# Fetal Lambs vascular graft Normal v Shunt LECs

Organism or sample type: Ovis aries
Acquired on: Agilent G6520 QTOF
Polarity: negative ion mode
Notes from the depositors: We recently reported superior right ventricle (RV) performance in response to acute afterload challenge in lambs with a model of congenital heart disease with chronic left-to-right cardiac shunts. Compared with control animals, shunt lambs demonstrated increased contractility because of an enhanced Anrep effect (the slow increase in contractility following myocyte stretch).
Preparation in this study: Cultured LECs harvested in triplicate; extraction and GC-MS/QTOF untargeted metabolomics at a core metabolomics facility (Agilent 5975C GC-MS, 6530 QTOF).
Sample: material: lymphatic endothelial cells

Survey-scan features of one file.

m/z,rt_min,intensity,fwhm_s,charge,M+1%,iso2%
174.957,5.32,1.0e3,19,-,-,-
194.937,5.33,1.6e3,15,-,-,-
280.988,5.33,1.2e3,10,-,-,-
444.943,5.33,9.7e2,6,-,-,-
486.939,5.33,9.2e2,57,-,-,-
470.888,5.35,1.1e3,22,-,-,-
412.835,5.35,1.1e3,22,-,-,-
218.925,5.35,1.0e3,10,-,-,-
134.974,5.37,9.0e2,15,-,-,-
213.014,5.37,8.4e2,16,-,-,-
352.852,5.38,8.7e2,23,-,-,-
396.214,5.38,8.6e2,13,-,-,-
436.863,5.40,9.7e2,6,-,-,-
176.984,5.40,9.3e2,10,-,-,-
412.844,5.42,1.1e3,10,-,-,-
185.153,5.43,1.3e3,89,-,-,-
223.024,5.43,9.6e2,13,-,-,-
180.996,5.45,1.3e3,34,-,-,-
277.196,5.45,1.3e3,10,-,-,-
196.877,5.45,1.0e3,8,-,-,-
194.986,5.45,9.8e2,43,-,-,-
156.951,5.45,8.5e2,7,-,-,-
188.942,5.47,1.4e3,28,-,-,-
249.149,5.47,8.7e2,11,-,-,-
121.030,5.48,1.5e3,25,-,-,-
305.220,5.48,1.3e3,14,-,-,-
250.018,5.48,9.1e2,20,-,-,-
134.977,5.48,8.0e2,15,-,-,-
165.002,5.50,1.2e3,23,-,-,-
247.054,5.52,1.5e3,22,-,-,-
241.219,5.52,1.3e3,20,-,-,-
213.186,5.52,8.2e2,12,-,-,-
138.869,5.53,9.8e2,78,-,-,-
235.182,5.53,9.7e2,15,-,-,-
256.900,5.55,1.2e3,11,-,-,-
218.930,5.57,9.2e2,19,-,-,-
317.211,5.57,8.1e2,12,-,-,-
177.041,5.58,1.3e3,51,-,-,-
186.968,5.60,1.0e3,20,-,-,-
396.217,5.60,9.8e2,6,-,-,-
269.247,5.60,9.6e2,15,-,-,-
209.006,5.60,9.6e2,66,-,-,-
134.875,5.62,9.1e2,30,-,-,-
482.941,5.62,8.6e2,8,-,-,-
293.185,5.63,1.4e3,16,-,-,-
883.005,5.63,9.2e2,14,-,-,-
165.000,5.65,1.2e3,48,-,-,-
365.015,5.65,9.1e2,10,-,-,-
249.155,5.67,9.2e2,5,-,-,-
436.858,5.68,1.2e3,25,-,-,-
235.179,5.68,9.1e2,18,-,-,-
218.928,5.68,8.6e2,12,-,-,-
208.934,5.68,8.4e2,18,-,-,-
434.880,5.68,8.3e2,22,-,-,-
402.977,5.70,8.2e2,41,-,-,-
295.229,5.73,9.2e2,18,-,-,-
277.205,5.73,9.2e2,5,-,-,-
297.171,5.73,9.0e2,7,-,-,-
388.820,5.73,8.1e2,51,-,-,-
223.023,5.75,8.4e2,18,-,-,-
196.875,5.77,1.1e3,38,-,-,-
174.958,5.77,9.5e2,21,-,-,-
406.867,5.77,9.4e2,17,-,-,-
881.023,5.80,1.5e3,47,-,-,-
202.029,5.80,1.4e3,10,-,-,-
203.020,5.80,1.4e3,8,-,-,-
161.002,5.82,9.3e2,41,-,-,-
263.992,5.83,8.9e2,26,-,-,-
323.010,5.85,1.3e3,46,-,-,-
230.986,5.87,1.5e3,64,-,-,-
252.903,5.87,1.3e3,98,-,-,-
445.201,5.87,1.2e3,11,-,-,-
365.021,5.87,1.0e3,24,-,-,-
269.245,5.87,1.0e3,15,-,-,-
293.181,5.88,1.4e3,15,-,-,-
271.083,5.88,8.0e2,21,-,-,-
339.197,5.90,9.1e2,14,-,-,-
412.846,5.92,1.2e3,13,-,-,-
424.841,5.92,1.0e3,7,-,-,-
173.959,5.92,9.4e2,27,-,-,-
188.939,5.93,1.3e3,27,-,-,-
361.010,5.93,9.4e2,21,-,-,-
285.096,5.97,1.2e3,7,-,-,-
436.862,5.97,1.2e3,19,-,-,-
226.952,5.97,9.0e2,15,-,-,-
187.007,5.98,1.6e3,34,-,-,-
171.102,5.98,1.2e3,13,-,-,-
256.898,6.00,1.0e3,57,-,-,-
230.982,6.00,9.7e2,6,-,-,-
406.862,6.00,9.1e2,13,-,-,-
134.973,6.00,8.1e2,23,-,-,-
422.846,6.02,1.1e3,27,-,-,-
883.002,6.02,9.4e2,15,-,-,-
301.218,6.02,8.5e2,9,-,-,-
249.975,6.03,1.6e3,147,-,-,-
319.230,6.03,1.4e3,84,-,-,-
174.958,6.03,1.0e3,11,-,-,-
440.854,6.03,8.1e2,41,-,-,-
424.836,6.05,1.2e3,8,-,-,-
176.982,6.05,8.3e2,9,-,-,-
402.974,6.05,8.0e2,16,-,-,-
434.879,6.07,9.2e2,5,-,-,-
1031.010,6.07,9.0e2,9,-,-,-
285.101,6.08,1.6e3,14,-,-,-
269.246,6.08,1.0e3,9,-,-,-
807.991,6.10,1.1e3,150,-,-,-
156.951,6.10,1.1e3,10,-,-,-
286.976,6.12,1.1e3,52,-,-,-
293.186,6.12,1.1e3,11,-,-,-
196.881,6.12,9.3e2,20,-,-,-
160.917,6.12,8.3e2,18,-,-,-
264.927,6.12,8.2e2,22,-,-,-
176.927,6.13,8.8e2,31,-,-,-
194.988,6.13,8.7e2,15,-,-,-
339.202,6.13,8.3e2,18,-,-,-
484.943,6.13,8.1e2,15,-,-,-
218.924,6.15,1.0e3,19,-,-,-
253.025,6.15,8.1e2,13,-,-,-
194.889,6.17,1.4e3,11,-,-,-
243.968,6.17,1.3e3,71,-,-,-
352.852,6.17,8.5e2,17,-,-,-
412.837,6.18,1.1e3,8,-,-,-
138.869,6.18,8.1e2,34,-,-,-
263.991,6.20,8.5e2,16,-,-,-
203.017,6.22,1.6e3,19,-,-,-
882.992,6.22,1.1e3,21,-,-,-
894.943,6.22,8.2e2,27,-,-,-
438.857,6.23,1.4e3,117,-,-,-
158.918,6.23,9.2e2,32,-,-,-
185.152,6.25,1.0e3,24,-,-,-
176.986,6.25,9.6e2,17,-,-,-
192.883,6.27,1.4e3,107,-,-,-
180.995,6.27,1.1e3,18,-,-,-
420.872,6.28,8.6e2,6,-,-,-
143.018,6.28,8.2e2,12,-,-,-
844.946,6.28,8.1e2,90,-,-,-
410.854,6.30,1.5e3,26,-,-,-
339.200,6.30,1.2e3,37,-,-,-
426.835,6.30,8.3e2,73,-,-,-
112.986,6.30,8.0e2,8,-,-,-
412.845,6.32,1.1e3,29,-,-,-
867.002,6.32,1.1e3,9,-,-,-
164.998,6.33,1.2e3,12,-,-,-
252.904,6.33,1.1e3,6,-,-,-
98.952,6.33,1.0e3,98,-,-,-
177.038,6.33,1.0e3,17,-,-,-
173.957,6.33,1.0e3,11,-,-,-
220.924,6.35,8.5e2,34,-,-,-
201.111,6.37,1.3e3,5,-,-,-
436.859,6.37,1.2e3,25,-,-,-
286.912,6.37,8.7e2,11,-,-,-
241.971,6.38,9.8e2,49,-,-,-
156.949,6.42,1.1e3,8,-,-,-
293.187,6.43,1.3e3,17,-,-,-
422.847,6.43,1.0e3,33,-,-,-
176.928,6.43,8.3e2,24,-,-,-
285.038,6.43,8.3e2,6,-,-,-
252.902,6.45,1.1e3,7,-,-,-
445.192,6.45,1.0e3,19,-,-,-
196.877,6.47,1.2e3,34,-,-,-
209.003,6.47,8.7e2,7,-,-,-
424.841,6.48,1.1e3,24,-,-,-
361.012,6.48,9.7e2,14,-,-,-
121.032,6.50,1.6e3,129,-,-,-
243.968,6.50,1.5e3,20,-,-,-
424.836,6.50,1.1e3,10,-,-,-
196.882,6.50,9.8e2,10,-,-,-
222.022,6.50,9.1e2,6,-,-,-
412.839,6.52,1.3e3,11,-,-,-
252.906,6.52,1.0e3,14,-,-,-
484.939,6.52,8.8e2,15,-,-,-
352.856,6.52,8.1e2,18,-,-,-
365.017,6.53,9.9e2,38,-,-,-
1161.972,6.53,8.2e2,80,-,-,-
235.181,6.55,1.4e3,55,-,-,-
280.988,6.55,1.3e3,10,-,-,-
172.832,6.55,9.5e2,10,-,-,-
181.001,6.57,1.0e3,10,-,-,-
194.987,6.57,9.1e2,17,-,-,-
250.015,6.57,8.7e2,12,-,-,-
174.957,6.57,8.3e2,14,-,-,-
241.970,6.57,8.1e2,7,-,-,-
188.938,6.58,9.6e2,7,-,-,-
394.843,6.58,8.1e2,27,-,-,-
241.218,6.60,1.1e3,8,-,-,-
285.101,6.62,1.4e3,16,-,-,-
241.216,6.62,1.3e3,33,-,-,-
192.886,6.62,1.1e3,6,-,-,-
208.070,6.63,1.4e3,53,-,-,-
185.154,6.63,9.3e2,14,-,-,-
220.926,6.63,9.3e2,16,-,-,-
330.983,6.63,8.8e2,4,-,-,-
253.022,6.63,8.7e2,14,-,-,-
444.942,6.63,8.2e2,23,-,-,-
203.018,6.65,1.5e3,8,-,-,-
250.020,6.65,1.1e3,17,-,-,-
189.004,6.65,9.1e2,10,-,-,-
280.236,6.67,1.5e3,112,-,-,-
188.941,6.67,1.4e3,42,-,-,-
335.223,6.67,8.9e2,78,-,-,-
263.992,6.67,8.7e2,9,-,-,-
172.830,6.67,8.7e2,101,-,-,-
309.000,6.67,8.6e2,8,-,-,-
227.950,6.67,8.0e2,33,-,-,-
202.029,6.70,1.4e3,27,-,-,-
119.976,6.70,8.0e2,27,-,-,-
208.935,6.72,1.0e3,33,-,-,-
247.051,6.73,1.6e3,6,-,-,-
410.852,6.73,1.3e3,7,1,35,-
165.005,6.73,1.2e3,8,-,-,-
177.040,6.73,1.1e3,20,-,-,-
194.887,6.75,1.6e3,10,-,-,-
406.865,6.75,9.2e2,49,-,-,-
363.006,6.75,8.8e2,31,-,-,-
218.927,6.77,1.2e3,38,-,-,-
293.186,6.77,1.2e3,9,-,-,-
323.013,6.77,1.1e3,16,-,-,-
161.003,6.77,9.1e2,50,-,-,-
330.983,6.77,8.4e2,13,-,-,-
944.938,6.78,8.6e2,42,-,-,-
336.897,6.78,8.0e2,41,-,-,-
235.182,6.80,1.0e3,18,-,-,-
339.202,6.82,1.1e3,12,-,-,-
422.852,6.82,8.8e2,8,-,-,-
138.941,6.82,8.7e2,41,-,-,-
247.055,6.83,1.6e3,42,-,-,-
243.970,6.83,1.3e3,15,-,-,-
424.839,6.83,1.1e3,33,-,-,-
170.832,6.85,1.2e3,69,-,-,-
286.971,6.85,1.1e3,10,-,-,-
181.003,6.85,9.6e2,9,-,-,-
256.899,6.87,1.2e3,77,-,-,-
544.965,6.87,1.2e3,109,-,-,-
396.845,6.87,8.6e2,29,-,-,-
406.973,6.87,8.4e2,13,-,-,-
262.929,6.87,8.0e2,30,-,-,-
984.994,6.88,1.2e3,74,-,-,-
436.865,6.90,1.2e3,17,-,-,-
257.154,6.92,1.5e3,46,-,-,-
241.218,6.92,1.1e3,9,-,-,-
361.008,6.92,1.0e3,35,-,-,-
250.014,6.92,8.4e2,12,-,-,-
180.999,6.93,9.4e2,12,-,-,-
177.040,6.95,1.4e3,38,-,-,-
202.030,6.95,1.2e3,16,-,-,-
218.922,6.95,1.1e3,7,-,-,-
189.001,6.95,9.2e2,21,-,-,-
388.817,6.95,8.3e2,21,-,-,-
164.999,6.97,1.6e3,23,-,-,-
969.004,6.97,1.3e3,279,-,-,-
727.993,6.97,8.7e2,117,-,-,-
352.853,6.97,8.6e2,22,-,-,-
241.214,6.98,1.3e3,7,-,-,-
445.189,6.98,1.1e3,14,1,45,-
1032.976,6.98,1.0e3,17,-,-,-
249.153,6.98,8.9e2,12,-,-,-
176.931,6.98,8.8e2,30,-,-,-
412.839,7.00,1.3e3,12,-,-,-
440.854,7.00,8.8e2,54,-,-,-
223.018,7.00,8.6e2,8,-,-,-
319.231,7.02,1.5e3,27,-,-,-
230.986,7.02,1.2e3,23,-,-,-
158.919,7.02,1.0e3,38,-,-,-
412.847,7.02,1.0e3,20,-,-,-
176.985,7.02,9.3e2,11,-,-,-
434.885,7.03,1.1e3,14,-,-,-
209.004,7.03,9.1e2,53,-,-,-
208.011,7.03,8.2e2,32,-,-,-
220.924,7.05,1.2e3,41,-,-,-
473.240,7.05,8.1e2,9,-,-,-
342.962,7.07,9.2e2,61,-,-,-
247.057,7.08,1.3e3,10,-,-,-
177.043,7.10,9.8e2,6,-,-,-
307.196,7.10,8.0e2,25,-,-,-
408.859,7.12,1.6e3,143,-,-,-
277.204,7.12,1.2e3,18,-,-,-
174.956,7.12,1.1e3,35,-,-,-
235.179,7.12,1.0e3,9,-,-,-
486.934,7.12,8.0e2,12,-,-,-
186.966,7.13,1.2e3,29,-,-,-
482.941,7.13,1.0e3,33,-,-,-
323.008,7.15,1.4e3,19,-,-,-
339.200,7.15,1.2e3,58,-,-,-
277.198,7.15,1.1e3,11,-,-,-
396.216,7.15,8.7e2,56,-,-,-
268.155,7.15,8.5e2,16,-,-,-
241.972,7.17,1.0e3,60,-,-,-
350.842,7.17,9.2e2,8,-,-,-
321.214,7.17,8.2e2,33,-,-,-
269.247,7.18,1.1e3,66,-,-,-
156.953,7.18,9.8e2,35,-,-,-
208.068,7.20,1.6e3,4,-,-,-
194.934,7.20,1.5e3,7,-,-,-
297.154,7.20,1.0e3,52,-,-,-
180.999,7.20,1.0e3,5,-,-,-
301.216,7.20,8.6e2,37,-,-,-
323.005,7.22,1.4e3,12,-,-,-
412.840,7.22,1.1e3,5,-,-,-
434.879,7.22,1.1e3,10,-,-,-
420.873,7.22,9.7e2,11,-,-,-
396.849,7.22,8.5e2,21,-,-,-
432.906,7.22,8.1e2,16,-,-,-
278.944,7.23,1.4e3,164,-,-,-
188.999,7.23,9.8e2,7,-,-,-
1036.071,7.23,8.6e2,197,-,-,-
280.236,7.25,1.5e3,137,-,-,-
410.856,7.25,1.4e3,29,-,-,-
208.933,7.25,9.3e2,17,-,-,-
303.988,7.25,9.0e2,62,-,-,-
460.908,7.25,8.6e2,20,-,-,-
293.185,7.27,1.2e3,26,-,-,-
155.946,7.27,1.1e3,34,-,-,-
255.024,7.27,9.7e2,47,-,-,-
253.028,7.27,9.4e2,7,-,-,-
202.028,7.28,1.3e3,44,-,-,-
984.996,7.28,1.2e3,53,-,-,-
176.984,7.28,9.9e2,53,-,-,-
173.958,7.30,1.1e3,93,-,-,-
444.940,7.30,8.8e2,9,-,-,-
208.070,7.32,1.5e3,79,-,-,-
196.877,7.32,1.3e3,56,-,-,-
363.004,7.32,1.1e3,32,-,-,-
130.991,7.32,1.1e3,18,-,-,-
218.923,7.33,1.3e3,8,-,-,-
323.012,7.35,1.2e3,12,-,-,-
188.941,7.35,1.2e3,21,-,-,-
295.227,7.35,1.2e3,65,-,-,-
365.017,7.35,1.1e3,54,-,-,-
330.981,7.35,9.8e2,43,-,-,-
351.227,7.35,8.2e2,9,-,-,-
230.990,7.37,1.2e3,7,-,-,-
1176.234,7.37,1.1e3,332,-,-,-
420.865,7.37,8.3e2,13,-,-,-
297.240,7.37,8.1e2,9,-,-,-
445.194,7.38,1.5e3,7,-,-,-
235.179,7.38,1.1e3,29,-,-,-
361.011,7.38,1.1e3,31,-,-,-
285.041,7.38,9.5e2,23,-,-,-
336.896,7.38,8.0e2,48,-,-,-
183.002,7.40,1.0e3,10,-,-,-
350.842,7.40,9.2e2,6,-,-,-
412.841,7.42,1.2e3,8,-,-,-
249.153,7.42,1.1e3,35,-,-,-
138.019,7.42,9.9e2,50,-,-,-
156.949,7.42,8.9e2,15,-,-,-
458.932,7.42,8.4e2,8,-,-,-
404.980,7.42,8.1e2,11,-,-,-
241.216,7.43,1.4e3,98,-,-,-
223.023,7.43,1.0e3,65,-,-,-
1161.975,7.43,8.1e2,21,-,-,-
180.996,7.45,1.1e3,7,-,-,-
161.003,7.45,1.0e3,58,-,-,-
484.943,7.45,8.9e2,19,-,-,-
156.955,7.45,8.8e2,19,-,-,-
386.821,7.45,8.4e2,41,-,-,-
184.961,7.47,1.3e3,137,-,-,-
130.994,7.47,1.2e3,9,-,-,-
186.968,7.47,1.1e3,8,-,-,-
171.102,7.48,1.3e3,8,-,-,-
422.847,7.48,9.2e2,15,-,-,-
185.152,7.48,8.0e2,27,-,-,-
319.228,7.50,1.5e3,14,-,-,-
194.987,7.50,9.5e2,12,-,-,-
134.974,7.50,9.0e2,61,-,-,-
250.013,7.52,8.7e2,11,-,-,-
408.859,7.53,1.5e3,93,-,-,-
446.894,7.53,9.5e2,16,-,-,-
230.985,7.55,1.0e3,13,-,-,-
1186.140,7.55,9.2e2,10,-,-,-
412.849,7.57,1.2e3,21,-,-,-
1008.025,7.57,1.1e3,125,-,-,-
165.002,7.58,1.3e3,18,-,-,-
61.989,7.58,8.9e2,19,-,-,-
225.107,7.58,8.5e2,11,-,-,-
473.237,7.58,8.1e2,26,-,-,-
436.861,7.60,1.4e3,55,-,-,-
293.183,7.60,1.1e3,24,-,-,-
174.956,7.60,1.1e3,15,-,-,-
137.030,7.60,8.7e2,14,-,-,-
482.932,7.60,8.5e2,9,-,-,-
958.972,7.62,1.6e3,156,-,-,-
882.998,7.62,1.3e3,119,-,-,-
323.007,7.62,1.2e3,10,-,-,-
252.906,7.62,1.0e3,10,-,-,-
434.882,7.62,1.0e3,9,-,-,-
486.941,7.62,9.9e2,71,-,-,-
187.097,7.62,9.5e2,19,-,-,-
994.029,7.63,1.3e3,119,-,-,-
177.039,7.63,1.0e3,10,-,-,-
263.994,7.63,9.6e2,17,-,-,-
468.901,7.63,8.9e2,19,-,-,-
220.923,7.63,8.7e2,6,-,-,-
444.943,7.63,8.4e2,14,-,-,-
1016.988,7.65,1.2e3,304,-,-,-
177.043,7.65,1.0e3,9,-,-,-
164.998,7.67,1.0e3,8,-,-,-
429.245,7.67,8.5e2,16,-,-,-
271.085,7.67,8.3e2,14,-,-,-
116.074,7.67,8.0e2,16,-,-,-
438.856,7.68,1.4e3,66,-,-,-
